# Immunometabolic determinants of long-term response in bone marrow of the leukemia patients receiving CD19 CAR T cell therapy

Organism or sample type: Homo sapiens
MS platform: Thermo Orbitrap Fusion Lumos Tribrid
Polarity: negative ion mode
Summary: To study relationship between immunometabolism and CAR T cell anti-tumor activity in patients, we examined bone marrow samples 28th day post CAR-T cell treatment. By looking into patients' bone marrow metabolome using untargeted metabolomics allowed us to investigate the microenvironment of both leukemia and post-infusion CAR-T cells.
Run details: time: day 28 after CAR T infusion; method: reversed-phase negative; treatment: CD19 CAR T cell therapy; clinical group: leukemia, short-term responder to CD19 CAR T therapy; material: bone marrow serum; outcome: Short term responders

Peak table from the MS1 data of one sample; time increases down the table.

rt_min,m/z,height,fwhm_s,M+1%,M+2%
13.00,562.7195,1.8e5,5,-,-
13.01,251.8621,1.0e6,7,-,-
13.01,936.5748,8.2e5,5,-,-
13.01,484.7737,6.5e5,9,-,-
13.01,861.5757,6.2e5,5,-,-
13.01,347.8500,5.7e5,8,-,-
13.01,789.1435,4.2e5,3,67,-
13.01,863.1085,3.7e5,4,79,45
13.01,862.1101,3.3e5,4,-,-
13.01,937.0738,3.2e5,3,70,-
13.01,486.7899,3.1e5,9,-,-
13.01,828.6363,3.0e5,6,-,-
13.01,774.1482,3.0e5,5,106,-
13.01,699.6824,2.6e5,2,99,-
13.01,461.7934,2.4e5,6,-,-
13.01,1012.0371,2.1e5,3,-,-
13.01,763.6439,2.0e5,4,-,-
13.01,134.9372,1.8e5,8,-,-
13.02,299.8632,1.1e6,8,-,-
13.02,937.5729,1.0e6,4,63,44
13.02,712.6477,9.5e5,6,-,-
13.02,563.7185,8.9e5,6,-,-
13.02,863.5715,7.5e5,5,86,63
13.02,862.5736,7.3e5,5,-,-
13.02,633.7027,6.8e5,7,-,-
13.02,634.7007,5.7e5,7,56,-
13.02,746.6163,5.0e5,6,72,50
13.02,482.7541,4.1e5,8,-,-
13.02,253.8575,3.5e5,8,-,-
13.02,759.6507,3.5e5,4,-,-
13.02,782.6310,3.4e5,6,-,-
13.02,848.6120,3.4e5,3,79,-
13.02,496.7587,3.1e5,8,-,-
13.02,783.6295,3.1e5,5,-,-
13.02,827.6374,3.1e5,5,-,-
13.02,416.7861,2.8e5,7,-,-
13.02,315.8581,2.8e5,8,-,-
13.02,1085.5032,2.8e5,3,76,62
13.02,368.7803,2.4e5,8,-,-
13.02,864.6082,2.1e5,3,78,-
13.02,521.2337,2.1e5,3,-,-
13.02,998.4697,2.1e5,4,94,-
13.02,286.8654,2.1e5,7,-,-
13.02,522.2323,2.0e5,3,-,-
13.02,1011.0387,2.0e5,2,-,-
13.02,848.1128,1.9e5,3,-,-
13.02,976.5667,1.9e5,4,-,-
13.03,485.7712,1.3e6,9,-,-
13.03,119.9263,6.5e5,9,-,-
13.03,254.8755,4.0e5,7,-,-
13.03,270.8704,3.3e5,8,-,-
13.03,781.6324,2.8e5,6,-,-
13.03,761.6473,2.7e5,6,-,-
13.03,462.7902,2.7e5,8,-,-
13.03,288.8366,2.1e5,9,-,-
13.04,487.7875,5.3e5,8,-,-
13.04,603.7694,3.3e5,7,-,-
13.04,754.6944,2.3e5,4,-,-
13.04,953.5056,2.2e5,14,-,-
13.04,755.6921,2.0e5,3,-,-
13.04,295.8660,2.0e5,5,-,-
13.05,456.8367,8.8e5,5,-,-
13.05,455.8384,7.1e5,5,-,-
13.05,604.7676,5.9e5,5,-,-
13.05,313.8628,5.4e5,8,-,-
13.05,495.7603,5.3e5,8,-,-
13.05,146.9373,4.6e5,9,-,-
13.05,605.7660,4.5e5,5,-,-
13.05,243.9091,4.1e5,12,-,-
13.05,105.9470,4.1e5,10,-,-
13.05,606.7646,3.4e5,5,-,-
13.05,309.9049,2.9e5,5,-,-
13.05,753.6959,2.5e5,4,-,-
13.05,417.7838,2.5e5,5,-,-
13.05,752.6977,2.2e5,3,-,-
13.05,301.8607,1.9e5,6,-,-
13.06,314.8606,1.1e6,9,-,-
13.06,306.9095,6.9e5,6,-,-
13.06,308.9071,5.2e5,6,-,-
13.06,457.8353,5.0e5,5,-,-
13.06,494.7620,3.6e5,7,-,-
13.06,263.9172,3.5e5,5,-,-
13.06,458.8336,2.9e5,5,-,-
13.07,158.9786,9.1e5,20,-,-
13.07,454.8404,2.9e5,7,-,-
13.08,261.9140,9.3e5,16,-,-
13.08,347.8300,6.4e5,12,-,-
13.08,395.8326,3.4e5,12,-,-
13.08,975.4906,3.3e5,15,69,39
13.09,620.7447,1.0e6,4,-,-
13.09,621.7429,9.0e5,4,61,-
13.09,619.7467,6.7e5,4,-,-
13.09,334.8237,6.4e5,12,-,-
13.09,394.8342,6.3e5,13,-,-
13.09,348.8281,3.1e5,12,-,-
13.09,547.7422,3.0e5,4,-,-
13.09,546.7434,2.7e5,3,-,-
13.09,695.6733,2.4e5,2,-,-
13.09,696.6705,2.3e5,2,66,-
13.09,954.5064,2.2e5,10,-,-
